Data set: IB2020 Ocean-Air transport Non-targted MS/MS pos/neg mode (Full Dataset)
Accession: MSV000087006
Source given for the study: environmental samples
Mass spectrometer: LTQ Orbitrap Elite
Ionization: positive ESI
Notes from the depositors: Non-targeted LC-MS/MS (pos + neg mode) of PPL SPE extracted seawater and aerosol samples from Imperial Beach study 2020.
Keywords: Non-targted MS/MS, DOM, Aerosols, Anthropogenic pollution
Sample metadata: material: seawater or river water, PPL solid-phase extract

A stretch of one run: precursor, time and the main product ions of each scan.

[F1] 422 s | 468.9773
{468.9760, 100.0} {174.0669, 12.5} {169.0126, 5.8} {175.0746, 5.3} {186.0152, 1.9} {326.9503, 1.1} {342.0721, 1.1} {300.9707, 1.0} {324.0608, 0.5} {176.0782, 0.5}

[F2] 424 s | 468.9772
{468.9761, 100.0} {174.0669, 11.3} {169.0126, 5.3} {175.0747, 4.7} {186.0152, 1.9} {326.9498, 1.1} {342.0723, 1.1} {300.9711, 1.0} {324.0606, 0.7}

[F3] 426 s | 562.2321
{196.1324, 100.0} {122.0958, 47.0} {562.2284, 13.8} {164.1062, 4.9} {488.1955, 3.8}

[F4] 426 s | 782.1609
{526.3345, 100.0} {508.3240, 51.4} {236.1481, 14.1} {184.0725, 13.6} {490.3139, 6.1} {654.2462, 6.0} {144.1013, 3.3}

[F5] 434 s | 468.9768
{468.9755, 100.0} {174.0667, 11.0} {169.0123, 5.1} {175.0745, 5.0} {186.0149, 1.8} {342.0713, 1.2} {326.9503, 1.1} {300.9703, 0.9} {324.0617, 0.6}

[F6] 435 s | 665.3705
{665.3705, 100.0} {184.0723, 4.6} {177.0899, 3.4} {187.1102, 3.3} {584.8992, 3.1} {159.0789, 3.0} {119.0849, 2.7} {149.0950, 2.4} {167.1061, 2.4} {333.1407, 2.3}

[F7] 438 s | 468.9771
{468.9755, 100.0} {174.0667, 11.8} {169.0123, 5.6} {175.0744, 5.0} {186.0150, 1.9} {342.0719, 1.4} {300.9703, 1.2} {326.9493, 1.1} {327.0479, 0.6}

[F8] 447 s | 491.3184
{491.3168, 100.0} {255.1706, 0.5}

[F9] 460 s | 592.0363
{372.1477, 100.0} {374.1447, 35.7} {592.0365, 35.3} {258.1242, 20.1} {184.0726, 19.7} {373.1531, 12.0} {519.3121, 9.9} {354.1392, 6.7} {104.1069, 6.6} {411.9804, 5.2}

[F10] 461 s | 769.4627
{769.4605, 100.0} {709.4381, 32.9} {710.4431, 27.1} {691.4293, 10.0} {692.4243, 6.5} {751.4421, 6.1} {752.4383, 6.0} {651.5460, 2.6}

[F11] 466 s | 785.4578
{785.4557, 100.0} {725.4339, 56.2} {707.4224, 20.0} {767.4492, 10.6} {726.4341, 10.2} {689.4033, 7.3} {708.4105, 6.0} {610.0005, 2.4} {230.8352, 2.4} {465.1918, 2.4}

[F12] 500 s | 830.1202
{536.3193, 100.0} {538.3330, 67.7} {466.2781, 13.9} {540.3449, 13.0} {346.1843, 8.7} {537.3234, 5.9} {574.2930, 5.2} {664.2294, 4.8} {386.2147, 4.7} {373.2068, 4.5}

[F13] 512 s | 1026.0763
{606.3607, 100.0} {608.3762, 38.2} {440.2621, 12.9} {607.3646, 9.6} {132.1013, 7.7} {734.2733, 6.0} {536.3185, 5.8} {190.1065, 5.5} {360.1997, 5.3} {482.2717, 5.2}

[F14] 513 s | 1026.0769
{606.3608, 100.0} {608.3763, 49.2} {607.3640, 39.4} {609.3799, 17.0} {536.3201, 8.7} {190.1064, 7.7} {440.2636, 7.3} {360.1990, 6.6} {642.3361, 6.5} {734.2709, 6.4}

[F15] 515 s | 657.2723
{381.1505, 100.0} {295.1141, 71.7} {385.1456, 71.5} {467.1872, 70.6} {657.2636, 68.7} {281.0985, 62.9} {299.1089, 45.5} {471.1815, 41.6} {367.1347, 33.8} {553.2219, 32.1}

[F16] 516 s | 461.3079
{461.3069, 100.0} {429.1832, 0.6}

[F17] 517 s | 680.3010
{534.3763, 100.0} {552.3903, 56.6} {680.2958, 50.5} {156.1014, 43.2} {310.1999, 41.0} {516.3668, 32.9} {282.2064, 21.6} {662.2860, 18.0} {478.3500, 16.5} {460.3409, 13.5}

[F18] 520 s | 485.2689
{285.2415, 100.0} {139.0150, 23.4} {286.2450, 16.9} {213.0517, 8.7} {405.2391, 4.7} {485.2632, 4.3} {201.0340, 4.0}

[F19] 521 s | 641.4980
{367.1105, 100.0} {305.1547, 99.7} {261.1287, 82.3} {184.0721, 76.5} {323.0840, 75.5} {160.0959, 65.3} {375.7262, 55.4} {134.0964, 52.6} {65.9764, 51.8} {548.4771, 51.2}

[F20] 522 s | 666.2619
{184.0725, 100.0} {104.1064, 44.8} {538.3454, 11.1} {477.1694, 5.4} {455.3128, 5.2} {435.8088, 5.1} {229.2640, 5.0} {70.0640, 4.9} {244.9016, 4.7} {286.7774, 4.6}

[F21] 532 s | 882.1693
{590.3658, 100.0} {592.3813, 27.6} {591.3695, 15.6} {520.3250, 8.7} {400.2310, 5.4} {626.3418, 4.1} {132.1014, 4.0} {718.2769, 3.7} {190.1060, 3.6} {593.3882, 3.6}

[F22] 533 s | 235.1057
{235.1052, 100.0} {151.0384, 49.7} {111.0530, 19.2} {152.0417, 2.8}

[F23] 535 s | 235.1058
{235.1055, 100.0} {151.0385, 45.1} {111.0531, 16.6} {152.0418, 1.4}

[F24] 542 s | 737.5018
{737.4998, 100.0} {737.6616, 3.3} {737.6133, 3.3}

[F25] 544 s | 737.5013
{737.4999, 100.0}

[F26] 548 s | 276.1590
{276.1584, 100.0} {220.0965, 0.5}

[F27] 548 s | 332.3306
{332.3329, 100.0} {136.1116, 29.1} {240.2680, 11.4} {91.0538, 9.7} {119.0851, 2.5} {137.1151, 2.4} {241.2714, 1.8} {71.0851, 1.0} {85.1007, 1.0}

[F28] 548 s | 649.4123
{649.4125, 100.0} {184.0727, 3.2} {104.1065, 1.0} {285.2441, 0.7} {221.1520, 0.7} {159.1167, 0.6}

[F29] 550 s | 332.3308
{332.3331, 100.0} {119.0851, 55.6} {212.2369, 14.5} {136.1118, 13.9} {240.2681, 6.7} {91.0538, 5.7} {120.0884, 4.3} {214.2524, 2.5} {213.2403, 1.8}

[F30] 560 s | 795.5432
{795.5403, 100.0} {184.0723, 0.5}

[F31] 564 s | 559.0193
{235.1686, 100.0} {161.0952, 98.9} {496.3684, 62.6} {89.0595, 61.8} {209.1521, 61.2} {319.3754, 60.0} {431.2425, 60.0} {373.7494, 58.6} {551.9857, 58.5} {149.0943, 58.1}

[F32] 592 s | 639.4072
{639.4052, 100.0}

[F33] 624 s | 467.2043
{355.0783, 100.0} {467.2029, 97.6} {311.0887, 51.5} {198.9640, 38.4} {242.9536, 30.4} {356.0818, 9.3} {312.0919, 4.1}

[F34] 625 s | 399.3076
{399.3083, 100.0} {399.2718, 11.5}

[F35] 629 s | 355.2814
{355.2801, 100.0} {355.2436, 17.2} {355.0554, 2.1} {354.4081, 0.6}

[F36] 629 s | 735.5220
{735.5192, 100.0} {184.0720, 1.3} {498.3763, 0.7}

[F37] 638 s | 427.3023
{427.2994, 100.0}

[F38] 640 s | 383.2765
{383.2746, 100.0} {383.3111, 14.7}

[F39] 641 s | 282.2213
{282.2205, 100.0} {282.0331, 39.2} {282.1006, 11.8} {282.2767, 5.6} {282.1385, 3.7} {281.0390, 3.4}

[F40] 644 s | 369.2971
{369.2964, 100.0} {368.4242, 12.1} {369.4264, 4.7}

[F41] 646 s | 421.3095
{421.3120, 100.0} {83.0850, 19.5} {199.1111, 19.0} {403.2980, 18.7} {281.1526, 17.9} {265.1575, 16.2} {237.1263, 16.0} {351.1161, 9.3} {281.0386, 9.1} {173.0954, 6.6}

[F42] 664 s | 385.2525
{385.1427, 100.0} {384.1350, 13.9}

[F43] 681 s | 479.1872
{474.1800, 100.0} {260.1060, 54.9} {451.1639, 50.0} {274.1217, 48.9} {261.1135, 28.4} {456.1688, 24.5} {316.1684, 24.4} {479.1852, 22.7} {246.0906, 20.5} {275.1296, 18.2}

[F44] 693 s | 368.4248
{368.4235, 100.0}

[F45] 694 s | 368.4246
{368.4233, 100.0}

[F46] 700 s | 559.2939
{559.2922, 100.0}

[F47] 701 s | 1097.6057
{560.2952, 100.0} {559.2920, 61.6} {561.2980, 52.2} {69.9027, 3.4} {395.2701, 3.4}

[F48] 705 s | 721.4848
{721.4835, 100.0} {397.2727, 82.9} {469.2758, 50.4} {493.2756, 35.3} {467.2590, 18.3} {495.2872, 7.1} {285.2397, 6.9} {309.2388, 5.2} {104.1060, 5.1} {347.2889, 3.2}

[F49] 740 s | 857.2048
{857.2000, 100.0} {158.0809, 4.9} {218.1018, 3.9} {546.3780, 2.6} {70.9362, 2.5} {436.9600, 2.5} {846.0962, 2.5} {610.2970, 2.5} {216.0310, 2.4} {196.9431, 2.4}

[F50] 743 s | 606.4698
{606.4691, 100.0} {348.2494, 45.9} {334.2344, 16.4} {349.2530, 2.2}

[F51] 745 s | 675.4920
{675.4823, 100.0} {435.2809, 46.6} {523.4680, 10.3} {153.0522, 8.0} {245.2867, 4.2} {419.2727, 4.2} {447.3039, 4.2} {531.0500, 4.1} {457.9606, 4.1} {251.9204, 4.0}

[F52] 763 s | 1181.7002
{602.3416, 100.0} {601.3405, 48.5} {603.3470, 46.5} {277.8223, 5.2} {186.2249, 5.0} {169.0677, 4.6} {196.0132, 4.5} {78.9529, 4.4} {493.1916, 4.4} {392.7433, 4.4}

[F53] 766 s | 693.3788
{657.3995, 100.0} {643.3826, 17.3} {621.4164, 13.2} {201.7608, 4.8} {505.3426, 4.8} {668.2494, 4.5} {69.8941, 4.3} {328.6554, 4.0} {199.0603, 4.0} {166.1535, 4.0}

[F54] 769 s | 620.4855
{620.4863, 100.0} {362.2645, 36.2} {348.2494, 27.6} {562.4415, 6.0} {334.2336, 4.0} {133.0847, 2.6} {239.1480, 2.5} {370.3036, 1.5} {369.2102, 1.4} {118.9935, 1.4}

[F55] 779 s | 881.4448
{603.2180, 100.0} {605.2334, 73.4} {881.4418, 69.4} {270.9848, 26.7} {329.0261, 18.0} {323.1938, 17.0} {321.1781, 14.8} {552.3447, 5.5} {553.3490, 5.3} {604.2162, 4.5}

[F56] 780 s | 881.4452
{603.2183, 100.0} {881.4413, 75.4} {605.2337, 72.3} {270.9846, 26.9} {604.2216, 17.1} {323.1945, 15.8} {329.0263, 15.5} {321.1785, 13.1} {606.2382, 12.0} {288.9956, 5.1}

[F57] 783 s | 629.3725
{629.3698, 100.0}

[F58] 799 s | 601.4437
{601.4393, 100.0} {545.3784, 96.4} {393.2956, 11.2} {185.0610, 4.4} {107.0953, 4.2} {133.0859, 4.2} {161.9638, 4.0} {365.3371, 4.0} {89.0593, 3.8} {127.0167, 3.8}

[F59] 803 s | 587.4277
{485.3577, 100.0} {587.4210, 78.4} {165.0907, 26.7} {503.3654, 16.3} {193.0860, 15.7} {247.7782, 8.2} {142.9376, 7.7} {411.8858, 7.3} {149.0960, 7.0} {136.0213, 6.9}

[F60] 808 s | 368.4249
{368.4235, 100.0} {368.1056, 12.8} {367.0986, 0.9}
